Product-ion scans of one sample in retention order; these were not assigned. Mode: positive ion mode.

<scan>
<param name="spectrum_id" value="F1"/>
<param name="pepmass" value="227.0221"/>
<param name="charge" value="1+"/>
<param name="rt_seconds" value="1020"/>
<mz>69.071 57.994</mz>
<intensity>100 62</intensity>
</scan>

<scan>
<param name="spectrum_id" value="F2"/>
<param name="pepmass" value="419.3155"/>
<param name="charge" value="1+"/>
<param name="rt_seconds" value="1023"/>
<mz>71.086 149.023 57.071 85.102 221.980 167.034</mz>
<intensity>100 90 58 49 8 3</intensity>
</scan>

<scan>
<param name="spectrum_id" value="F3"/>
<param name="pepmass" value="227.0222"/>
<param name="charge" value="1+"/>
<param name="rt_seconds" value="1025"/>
<mz>221.278 69.071 55.055 61.907</mz>
<intensity>100 34 30 21</intensity>
</scan>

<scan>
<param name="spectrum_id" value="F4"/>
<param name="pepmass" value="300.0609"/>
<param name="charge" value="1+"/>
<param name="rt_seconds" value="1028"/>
<mz>286.028 269.996 91.058 284.047 73.047 171.932 146.928</mz>
<intensity>100 34 23 17 11 10 10</intensity>
</scan>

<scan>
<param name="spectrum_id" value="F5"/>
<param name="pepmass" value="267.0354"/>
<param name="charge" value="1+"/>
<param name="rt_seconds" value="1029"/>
<mz>91.058 73.047 229.001 252.984 267.035 265.021 227.021 247.012 211.028 223.868 225.042</mz>
<intensity>100 52 26 23 11 10 7 7 6 5 3</intensity>
</scan>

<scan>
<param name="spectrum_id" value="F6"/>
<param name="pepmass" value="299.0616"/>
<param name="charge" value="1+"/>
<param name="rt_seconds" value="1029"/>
<mz>285.028 268.997 91.058 283.050 73.047 227.041 299.061 93.055 284.030 267.019 225.043</mz>
<intensity>100 37 26 17 12 9 6 5 4 3 3</intensity>
</scan>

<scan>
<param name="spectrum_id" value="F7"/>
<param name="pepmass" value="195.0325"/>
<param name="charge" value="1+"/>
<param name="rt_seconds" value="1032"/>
<mz>195.033 59.277 150.426 66.843 125.554 101.052 94.579 83.384 53.217</mz>
<intensity>100 52 51 50 50 49 48 48 45</intensity>
</scan>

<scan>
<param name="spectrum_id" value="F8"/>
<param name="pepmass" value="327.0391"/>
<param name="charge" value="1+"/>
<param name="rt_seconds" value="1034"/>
<mz>91.058 268.979 73.047 285.009 270.992 289.002 327.038 202.071 135.871</mz>
<intensity>100 32 26 19 9 6 5 4 4</intensity>
</scan>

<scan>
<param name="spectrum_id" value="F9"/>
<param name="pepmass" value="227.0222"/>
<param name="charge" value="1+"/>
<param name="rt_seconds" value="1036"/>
<mz>110.898 213.237 213.007 94.041</mz>
<intensity>100 97 80 79</intensity>
</scan>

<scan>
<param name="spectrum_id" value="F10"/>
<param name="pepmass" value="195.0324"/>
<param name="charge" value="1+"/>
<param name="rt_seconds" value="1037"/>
<mz>195.032 167.056 131.105 142.950</mz>
<intensity>100 77 50 47</intensity>
</scan>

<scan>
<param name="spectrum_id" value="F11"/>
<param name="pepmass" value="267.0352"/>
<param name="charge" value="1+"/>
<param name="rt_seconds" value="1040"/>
<mz>91.058 73.047 229.001 252.983 265.019 267.034 227.023 247.013 211.028 225.044 253.957</mz>
<intensity>100 57 26 20 14 13 11 8 4 4 3</intensity>
</scan>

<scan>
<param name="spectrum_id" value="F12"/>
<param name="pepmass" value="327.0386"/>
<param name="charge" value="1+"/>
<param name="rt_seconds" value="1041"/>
<mz>91.058 73.047 268.979 285.010 270.995 254.963 216.944 139.992 210.990</mz>
<intensity>100 35 29 17 14 6 4 4 4</intensity>
</scan>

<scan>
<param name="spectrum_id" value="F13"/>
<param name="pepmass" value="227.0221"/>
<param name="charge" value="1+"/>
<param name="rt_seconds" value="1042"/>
<mz>222.663 213.006 132.331 192.742 129.408 77.673 73.271</mz>
<intensity>100 68 52 47 47 43 43</intensity>
</scan>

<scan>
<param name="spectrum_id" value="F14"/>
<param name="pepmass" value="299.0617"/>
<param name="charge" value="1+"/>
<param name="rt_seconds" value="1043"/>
<mz>285.028 268.997 91.058 283.049 73.047 227.040 93.055 299.062 267.018 225.044 284.032</mz>
<intensity>100 34 21 15 12 8 6 6 4 3 3</intensity>
</scan>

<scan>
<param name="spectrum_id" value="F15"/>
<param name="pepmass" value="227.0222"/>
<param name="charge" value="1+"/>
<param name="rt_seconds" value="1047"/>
<mz>224.000 223.980 135.159 192.085 51.908 69.070</mz>
<intensity>100 92 90 87 87 85</intensity>
</scan>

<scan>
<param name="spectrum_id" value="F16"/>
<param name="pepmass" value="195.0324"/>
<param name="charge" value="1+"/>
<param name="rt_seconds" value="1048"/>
<mz>195.032 167.055 100.981 99.964</mz>
<intensity>100 79 41 40</intensity>
</scan>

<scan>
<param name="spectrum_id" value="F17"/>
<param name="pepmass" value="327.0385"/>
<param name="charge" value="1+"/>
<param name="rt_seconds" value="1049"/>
<mz>91.058 73.047 268.979 285.009 270.994 303.019 327.039 57.083</mz>
<intensity>100 33 33 18 11 5 4 4</intensity>
</scan>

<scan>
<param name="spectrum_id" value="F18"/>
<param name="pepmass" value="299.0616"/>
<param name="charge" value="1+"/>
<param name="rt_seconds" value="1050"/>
<mz>285.028 268.997 91.058 283.050 73.047 227.040 299.060 93.055 267.019 225.042 75.044 284.032</mz>
<intensity>100 39 24 17 14 9 8 7 6 4 3 3</intensity>
</scan>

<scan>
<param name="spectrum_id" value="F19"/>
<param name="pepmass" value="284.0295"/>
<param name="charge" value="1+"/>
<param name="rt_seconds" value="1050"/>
<mz>269.998 91.058 269.976 93.055 221.270 73.048 92.057 268.020 268.997 228.042 74.047 173.087 90.922</mz>
<intensity>100 72 62 33 29 24 18 17 13 13 12 9 8</intensity>
</scan>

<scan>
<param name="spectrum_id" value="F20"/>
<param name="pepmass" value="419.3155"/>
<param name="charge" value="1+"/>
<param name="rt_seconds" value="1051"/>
<mz>71.086 149.023 57.071 85.102 221.992</mz>
<intensity>100 92 57 52 4</intensity>
</scan>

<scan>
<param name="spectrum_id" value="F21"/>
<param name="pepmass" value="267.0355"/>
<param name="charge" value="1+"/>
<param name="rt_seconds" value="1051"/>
<mz>91.058 73.047 229.001 252.983 267.035 227.023 265.020 247.012 225.044 211.027</mz>
<intensity>100 54 23 19 12 12 8 7 6 4</intensity>
</scan>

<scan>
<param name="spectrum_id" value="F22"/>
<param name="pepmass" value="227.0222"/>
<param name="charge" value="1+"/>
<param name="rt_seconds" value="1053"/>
<mz>55.055 129.874 197.765 51.057</mz>
<intensity>100 93 84 78</intensity>
</scan>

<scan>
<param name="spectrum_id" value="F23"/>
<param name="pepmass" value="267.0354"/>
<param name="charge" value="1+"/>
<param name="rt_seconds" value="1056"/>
<mz>91.058 73.047 229.001 252.983 267.034 265.021 227.023 247.011 211.028 75.027 225.044</mz>
<intensity>100 53 26 22 10 10 10 5 5 4 3</intensity>
</scan>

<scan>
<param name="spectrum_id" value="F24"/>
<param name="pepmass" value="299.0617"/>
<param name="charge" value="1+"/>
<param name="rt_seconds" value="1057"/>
<mz>285.028 268.997 91.058 283.051 73.047 227.040 299.062 93.054 267.018 284.030 225.043</mz>
<intensity>100 37 25 13 11 9 7 7 6 3 3</intensity>
</scan>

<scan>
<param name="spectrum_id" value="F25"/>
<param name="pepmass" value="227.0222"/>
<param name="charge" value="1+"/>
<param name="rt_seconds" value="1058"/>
<mz>222.683 134.319 222.663 121.984 55.051 129.735 51.832</mz>
<intensity>100 43 43 39 38 37 36</intensity>
</scan>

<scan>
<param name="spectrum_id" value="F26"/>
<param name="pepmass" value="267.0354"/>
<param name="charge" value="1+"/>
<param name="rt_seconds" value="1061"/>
<mz>91.058 73.047 229.002 252.984 227.023 267.034 265.021 247.012 211.028 225.932 225.043 251.004 114.074 227.044</mz>
<intensity>100 50 25 20 14 11 11 9 5 4 4 3 3 3</intensity>
</scan>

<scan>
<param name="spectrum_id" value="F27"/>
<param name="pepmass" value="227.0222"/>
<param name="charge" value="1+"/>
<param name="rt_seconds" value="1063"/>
<mz>223.004 223.026 69.070 121.853</mz>
<intensity>100 72 67 54</intensity>
</scan>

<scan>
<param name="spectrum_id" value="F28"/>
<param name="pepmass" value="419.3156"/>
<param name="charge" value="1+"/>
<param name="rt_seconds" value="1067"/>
<mz>71.086 149.023 57.071 85.102 221.976 167.034</mz>
<intensity>100 84 47 44 4 4</intensity>
</scan>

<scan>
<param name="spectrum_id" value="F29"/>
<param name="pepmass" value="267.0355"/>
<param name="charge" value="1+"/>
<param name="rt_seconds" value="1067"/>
<mz>91.058 73.047 229.002 252.983 267.035 265.019 227.023 247.012 211.028 225.044 251.006</mz>
<intensity>100 51 28 17 13 11 10 7 5 3 3</intensity>
</scan>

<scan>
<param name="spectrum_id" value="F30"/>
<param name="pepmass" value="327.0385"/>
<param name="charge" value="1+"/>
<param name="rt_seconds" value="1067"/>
<mz>91.058 73.047 268.978 285.011 270.993 304.175 109.906 243.278 82.933</mz>
<intensity>100 31 27 18 11 5 4 3 3</intensity>
</scan>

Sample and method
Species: Escherichia coli
MS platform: Q Exactive HF
Preparation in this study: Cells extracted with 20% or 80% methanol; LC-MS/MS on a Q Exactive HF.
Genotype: wild type
Extract: 80% methanol
Data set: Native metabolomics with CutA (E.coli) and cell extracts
